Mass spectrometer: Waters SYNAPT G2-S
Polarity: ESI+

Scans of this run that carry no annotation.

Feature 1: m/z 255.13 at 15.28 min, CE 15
         m/z       I(rel)
      238.11          399
      219.11          497
      208.34          288
      202.09         1000
      176.07          613
      158.96          454
      138.95          417
      125.11          491
      100.08          282
       70.06          337

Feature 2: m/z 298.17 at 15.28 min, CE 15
         m/z       I(rel)
      298.17          376
      245.12          565
      191.49          239
      160.04          282
      137.20          246
      132.61          297
      125.11          239
      113.11         1000
      111.09          253
       85.07          224

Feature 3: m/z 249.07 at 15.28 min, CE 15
         m/z       I(rel)
      249.07          855
      231.06         1000
      215.11          566
      190.04          645
      160.04          540
      130.15          881
      126.61          566
      121.00          421
      103.48          474
       75.14          566

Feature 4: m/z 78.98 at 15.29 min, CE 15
         m/z       I(rel)
       51.65         1000

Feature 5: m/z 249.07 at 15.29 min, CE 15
         m/z       I(rel)
      233.85          442
      189.10          352
      184.08          944
      153.97          609
      138.11          333
      133.03          426
      113.11         1000
      102.00          407

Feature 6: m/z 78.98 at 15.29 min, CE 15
         m/z       I(rel)
       63.87         1000

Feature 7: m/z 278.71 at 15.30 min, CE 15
         m/z       I(rel)
      238.10          841
      214.03          533
      176.41          514
      154.86          654
      138.95          807
      138.95          772
      133.24          495
      113.10         1000
       78.99          514
       50.61          561

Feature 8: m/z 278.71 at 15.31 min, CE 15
         m/z       I(rel)
      279.08          261
      261.12          261
      240.17         1000
      198.83          261
      166.96          348
      143.12          580
      113.11          254
      112.10          246
       86.79          348
       85.08          326

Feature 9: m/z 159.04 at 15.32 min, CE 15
         m/z       I(rel)
      159.04         1000
      155.61          175
      131.01          163
      118.00          490
      117.00          314
      110.00          243
       79.06          159
       78.98          376
       76.22          167
       55.33          586

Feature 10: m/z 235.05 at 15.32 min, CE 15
         m/z       I(rel)
      235.05          655
      217.05          235
      202.08          315
      194.97          424
      179.42          258
      156.96         1000
      143.07          326
      138.95          957
      120.94          218
      111.09          269

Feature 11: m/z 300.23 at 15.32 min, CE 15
         m/z       I(rel)
      300.25          583
      281.14          417
      264.69          464
      255.67          428
      202.08          560
      190.19          655
      156.15         1000
      150.97          750
       86.06          405
       78.98          417

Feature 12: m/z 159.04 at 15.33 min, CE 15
         m/z       I(rel)
      159.04          768
      141.04         1000
      131.20          357
      131.01          607
      129.03          339
      129.02          554
       89.01          375
       86.99          303
       78.98          518
       55.95          571

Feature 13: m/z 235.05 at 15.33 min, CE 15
         m/z       I(rel)
      235.05          592
      202.09          158
      198.19          255
      194.16          152
      156.96          531
      138.95         1000
      134.89          158
      131.52          148
      122.95          223
       97.08          194

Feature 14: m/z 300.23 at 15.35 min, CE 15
         m/z       I(rel)
      279.12          316
      255.13          347
      242.23         1000
      240.17          400
      239.36          337
      238.09          316
      176.90          316
      173.17          305
      158.97          305
      140.97          495

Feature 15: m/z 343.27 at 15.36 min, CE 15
         m/z       I(rel)
      328.16          409
      317.71          606
      311.62          496
      241.22          433
      212.98          425
      148.94          551
      148.48          433
      113.11         1000
       77.95          323
       63.28          646

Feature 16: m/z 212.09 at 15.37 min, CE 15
         m/z       I(rel)
      212.18          338
      212.11          385
      202.08          400
      187.48          323
      166.18          846
      155.58          431
      141.03          446
      138.95          369
      117.00          461
      108.08         1000

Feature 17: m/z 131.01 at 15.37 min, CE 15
         m/z       I(rel)
      113.00          581
       78.98         1000

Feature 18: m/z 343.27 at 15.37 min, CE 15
         m/z       I(rel)
      255.13          331
      240.10          378
      238.10          481
      234.75          394
      158.97          481
      151.11         1000
      136.09          394
      127.08          315
      113.10          536
       78.98          489

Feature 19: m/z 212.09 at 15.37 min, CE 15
         m/z       I(rel)
      192.94          306
      176.07          758
      159.04          452
      138.02          371
      119.01          548
      117.00          480
      113.01          318
       99.09          403
       80.98         1000
       78.98          645

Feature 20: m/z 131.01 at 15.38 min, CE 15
         m/z       I(rel)
       79.16         1000

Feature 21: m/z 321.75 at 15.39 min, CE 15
         m/z       I(rel)
      288.93          718
      241.96          885
      227.16         1000
      213.83          769
      202.09          590
      126.09          680
      125.54          808
      101.97          744
       97.07          651
       84.07          564

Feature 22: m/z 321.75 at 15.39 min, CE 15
         m/z       I(rel)
      281.15          469
      182.97          532
      179.12          441
      177.66          396
      175.01          514
      160.37          406
      155.10         1000
      113.10          396
       99.09          892
       98.38          423

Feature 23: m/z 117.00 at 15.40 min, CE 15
         m/z       I(rel)
      113.37          260
      111.14          768
      110.63          425
      103.97          274
       94.95          283
       81.75          754
       78.68         1000
       68.63          367
       66.02          214
       61.09          315

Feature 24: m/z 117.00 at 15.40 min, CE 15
         m/z       I(rel)
      117.00         1000
      109.02          417

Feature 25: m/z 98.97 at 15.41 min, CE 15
         m/z       I(rel)
       94.69          658
       90.84         1000
       79.88          632
       74.65          811
       67.14          726
       58.34          550

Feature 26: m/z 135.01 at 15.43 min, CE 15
         m/z       I(rel)
      132.42          333
      117.51          363
      106.68          434
      101.88          293
       95.81          374
       89.21          361
       83.74          292
       67.16          636
       60.78          323
       56.58         1000

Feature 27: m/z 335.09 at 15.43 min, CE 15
         m/z       I(rel)
      261.05          503
      219.01          398
      215.00          266
      194.97          318
      190.98          354
      164.97          338
      162.98          270
      138.95         1000
      131.01          369
       79.06          260

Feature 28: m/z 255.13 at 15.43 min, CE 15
         m/z       I(rel)
      255.13          158
      238.10          483
      202.08         1000
      196.99          174
      158.06          281
      139.95          146
      138.95          265
      136.97          166
      121.03          150
       78.98          158

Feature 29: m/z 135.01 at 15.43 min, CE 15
         m/z       I(rel)
      109.01          672
       95.00          259
       78.98         1000

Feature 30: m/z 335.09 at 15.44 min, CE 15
         m/z       I(rel)
      262.05          307
      261.05          350
      256.96          193
      219.01          315
      194.97          231
      190.97          207
      157.96          188
      156.96          191
      138.95         1000
      122.95          168

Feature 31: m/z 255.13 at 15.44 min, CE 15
         m/z       I(rel)
      241.10          483
      204.08          517
      202.09          966
      187.10          528
      176.07          449
      158.96          438
      158.06         1000
      156.96          607
      140.94          607
      120.94          393

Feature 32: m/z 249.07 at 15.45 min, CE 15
         m/z       I(rel)
      234.52          578
      195.41          500
      138.95          444
      128.42          410
      127.69          456
      107.88          578
       80.61         1000
       75.36          467
       67.12          411
       64.35          444

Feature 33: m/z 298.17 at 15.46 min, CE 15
         m/z       I(rel)
      281.23          438
      281.14          919
      239.34          616
      238.10         1000
      221.66          607
      216.21          393
      138.95          384
      100.10          643
       84.08          411
       60.98          402

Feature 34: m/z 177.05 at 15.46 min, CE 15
         m/z       I(rel)
      160.04          981
      135.01          505
      131.01          375
      117.00          723
      113.00          325
      105.00          267
      103.02          253
       78.98         1000
       69.03          272
       62.99          368

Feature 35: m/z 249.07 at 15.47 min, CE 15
         m/z       I(rel)
      249.07         1000
      238.01          167
      193.11          189
      158.97          500
      152.11          267
       97.07          300
       94.87          167
       91.05          178

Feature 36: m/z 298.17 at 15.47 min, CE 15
         m/z       I(rel)
      298.17          480
      243.11          382
      240.10          335
      238.10         1000
      202.08          330
      201.10          387
      181.99          318
      160.02          197
      156.15          301
       87.09          439

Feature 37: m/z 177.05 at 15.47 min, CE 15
         m/z       I(rel)
      159.04         1000
      135.01          272
      117.00          197
      115.02          310
      113.00          375
      103.02          591
       97.01          192
       85.01          296
       78.98          571
       62.99          314

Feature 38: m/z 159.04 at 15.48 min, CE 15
         m/z       I(rel)
      159.05         1000
      130.04          458
      117.00          681
      103.02          431
       97.61          528
       84.69          623
       71.74          500
       63.81          486
       61.26          708
       57.98          624

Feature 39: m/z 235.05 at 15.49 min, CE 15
         m/z       I(rel)
      235.06         1000
      168.93          189
      168.14          193
      156.96          221
      140.95          244
      139.95          285
      138.95          543
      138.10          336
      106.06          294
       76.77          249

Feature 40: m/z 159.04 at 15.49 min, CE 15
         m/z       I(rel)
      159.04          183
      131.01          190
      126.95          275
      117.00         1000
      115.02          183
      113.06          232
      111.02          223
      101.01          458
       97.01          268
       77.04          303

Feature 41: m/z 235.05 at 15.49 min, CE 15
         m/z       I(rel)
      201.90          471
      201.00          170
      164.96          262
      154.97          151
      138.95         1000
      137.99          223
      127.08          272
      118.00          214
       99.09          296
       74.10          146

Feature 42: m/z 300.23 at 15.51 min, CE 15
         m/z       I(rel)
      266.24          328
      238.10          394
      214.16         1000
      199.18          438
      156.14          365
      141.30          314
      132.00          474
      130.13          321
       85.85          387
       68.05          328

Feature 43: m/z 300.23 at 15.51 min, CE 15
         m/z       I(rel)
      285.12          439
      239.11          598
      226.93          500
      226.92          390
      220.61          585
      218.82          415
      156.15         1000
      134.94          488
      134.02          488
      111.09          500

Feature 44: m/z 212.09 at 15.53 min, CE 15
         m/z       I(rel)
      201.25          470
      192.49          554
      176.07          639
      149.32          385
      148.47          410
      114.11          518
       86.77          590
       78.99         1000
       78.48          398
       56.58          603

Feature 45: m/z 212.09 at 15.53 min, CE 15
         m/z       I(rel)
      161.04          491
      159.04          476
      152.40          508
      112.92          508
      105.01          682
       97.07          456
       92.02          444
       89.00          476
       78.99         1000
       59.77          444

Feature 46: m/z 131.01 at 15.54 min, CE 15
         m/z       I(rel)
      124.48          479
      121.16         1000
       86.07          398
       69.40          313
       64.43          153
       64.10          153
       62.31          167
       53.61          510
       52.54          183
       52.05          694

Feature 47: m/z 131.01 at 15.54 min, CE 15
         m/z       I(rel)
      117.00         1000
      104.12          634

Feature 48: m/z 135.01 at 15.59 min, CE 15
         m/z       I(rel)
      110.81          783
      101.22          435
       88.53          348
       78.99         1000
       77.77          753
       66.01          377
       64.18          319
       55.88          695
       52.76          580
       52.21          478

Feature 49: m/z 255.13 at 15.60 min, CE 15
         m/z       I(rel)
      238.10          961
      202.08         1000
      156.96          370
      138.95          214
      138.95          369
      127.08          213
      103.09          344
      100.08          342
       78.99          364
       57.06          222

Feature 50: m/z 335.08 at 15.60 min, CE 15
         m/z       I(rel)
      287.07          211
      262.06          281
      261.05          478
      219.01          648
      202.98          294
      194.97          269
      164.96          221
      162.98          207
      140.97          367
      138.95         1000

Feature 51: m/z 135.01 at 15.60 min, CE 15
         m/z       I(rel)
      135.01          431
       78.00          292
       63.99         1000

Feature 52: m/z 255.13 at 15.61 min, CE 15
         m/z       I(rel)
      238.10          162
      218.06          148
      202.08         1000
      176.07          287
      156.96          160
      143.12          172
      138.95          419
      131.03          164
       78.98          355
       62.99          160

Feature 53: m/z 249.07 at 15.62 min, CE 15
         m/z       I(rel)
      249.07          708
      233.77          517
      196.62         1000
      186.09          708
      153.12          629
      129.60          550
      124.18          887
      119.31          618
       89.48          528
       63.25          696

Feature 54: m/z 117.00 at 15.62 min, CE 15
         m/z       I(rel)
      107.52          590
       78.98          615
       77.92         1000

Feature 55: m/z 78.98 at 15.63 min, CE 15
         m/z       I(rel)
       76.78          842
       57.09         1000

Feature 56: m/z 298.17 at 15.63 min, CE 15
         m/z       I(rel)
      261.10          293
      239.10          307
      238.10          379
      180.14          286
      160.97          307
      160.04          264
      156.15          270
      129.10          543
      113.11         1000
       83.06          307

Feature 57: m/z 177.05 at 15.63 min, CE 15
         m/z       I(rel)
      159.05          243
      159.04          279
      135.01          250
      115.01          145
      101.01          125
       93.00          144
       86.99          140
       78.98         1000
       64.55          296
       62.99          152

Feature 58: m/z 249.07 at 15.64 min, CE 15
         m/z       I(rel)
      249.07          543
      249.06          543
      238.19          914
      206.12         1000
      194.73          428
      181.14          571
      164.78          428
      152.06          486

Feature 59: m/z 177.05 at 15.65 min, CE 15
         m/z       I(rel)
      159.04         1000
      147.04          157
      131.03          103
      129.03          219
      117.00          272
      104.02          119
      101.00          102
       98.97          152
       87.87          145
       86.99           96

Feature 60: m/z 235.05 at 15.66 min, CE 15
         m/z       I(rel)
      235.05          452
      217.05          244
      194.97          369
      194.60          250
      166.57          268
      164.96          196
      156.96          298
      148.97          214
      138.95         1000
      120.94          447
